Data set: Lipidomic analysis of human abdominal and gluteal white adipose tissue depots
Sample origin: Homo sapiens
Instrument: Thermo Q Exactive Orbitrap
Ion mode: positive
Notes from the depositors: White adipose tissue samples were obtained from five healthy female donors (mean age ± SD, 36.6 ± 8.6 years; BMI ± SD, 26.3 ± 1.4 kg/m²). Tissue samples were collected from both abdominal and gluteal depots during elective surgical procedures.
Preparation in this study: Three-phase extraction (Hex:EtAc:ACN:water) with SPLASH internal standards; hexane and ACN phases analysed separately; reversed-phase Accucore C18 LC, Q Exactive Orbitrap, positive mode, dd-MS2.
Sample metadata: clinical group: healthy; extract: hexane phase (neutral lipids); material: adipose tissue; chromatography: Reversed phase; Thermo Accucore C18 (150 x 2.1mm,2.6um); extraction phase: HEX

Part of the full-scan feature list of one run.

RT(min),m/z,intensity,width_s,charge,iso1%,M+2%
33.91,259.133,3.4e4,27,-,-,-
33.91,263.201,3.3e4,62,-,-,-
33.91,470.822,3.2e4,16,-,-,-
33.96,430.875,5.4e4,75,-,-,-
33.96,445.961,4.6e4,64,-,-,-
33.96,292.986,3.6e4,51,-,-,-
33.96,360.275,3.6e4,43,-,-,-
33.96,354.273,3.4e4,29,-,-,-
33.96,298.202,3.1e4,32,-,-,-
34.05,313.961,3.7e4,21,-,-,-
34.05,310.239,3.6e4,19,-,-,-
34.05,272.186,3.2e4,21,-,-,-
34.05,314.197,2.9e4,19,-,-,-
34.09,332.207,3.6e4,32,-,-,-
34.09,317.116,3.5e4,35,-,-,-
34.09,697.583,3.3e4,29,-,-,-
34.14,538.811,4.1e4,32,-,-,-
34.14,433.898,4.0e4,56,-,-,-
34.14,614.465,3.5e4,40,-,-,-
34.14,331.285,3.3e4,29,-,-,-
34.14,279.094,3.2e4,21,-,-,-
34.18,615.726,5.4e4,43,-,-,-
34.18,593.545,4.2e4,48,-,-,-
34.18,278.220,3.8e4,81,-,-,-
34.18,374.254,3.3e4,62,-,-,-
34.22,793.676,3.6e4,29,-,-,-
34.22,818.577,3.4e4,45,-,-,-
34.22,752.675,3.4e4,27,-,-,-
34.27,622.896,4.9e4,48,-,-,-
34.27,372.311,3.8e4,99,-,-,-
34.27,504.321,3.7e4,35,-,-,-
34.31,608.220,3.3e4,16,-,-,-
34.31,318.192,3.2e4,16,-,-,-
34.36,272.877,3.8e4,54,-,-,-
34.36,527.870,3.8e4,43,-,-,-
34.40,261.093,3.6e4,75,-,-,-
34.40,328.257,3.4e4,92,-,-,-
34.45,329.280,3.5e4,27,-,-,-
34.45,306.243,3.5e4,16,-,-,-
34.49,288.181,3.3e4,75,-,-,-
34.49,558.511,3.3e4,30,-,-,-
34.49,633.817,3.0e4,19,-,-,-
34.49,838.749,3.0e4,43,-,-,-
34.54,653.556,4.2e4,100,-,-,-
34.54,314.233,3.8e4,43,-,-,-
34.54,313.202,3.2e4,14,-,-,-
34.54,681.486,3.1e4,27,-,-,-
34.58,448.365,3.2e4,24,-,-,-
34.58,552.395,3.2e4,27,-,-,-
34.63,280.163,4.1e4,35,-,-,-
34.63,501.399,3.4e4,38,-,-,-
34.63,416.302,2.9e4,30,-,-,-
34.67,738.662,3.0e4,11,-,-,-
34.72,614.465,3.8e4,22,-,-,-
34.72,391.326,3.6e4,38,-,-,-
34.72,314.197,3.3e4,11,-,-,-
34.72,741.644,3.2e4,19,-,-,-
34.81,367.248,3.3e4,27,-,-,-
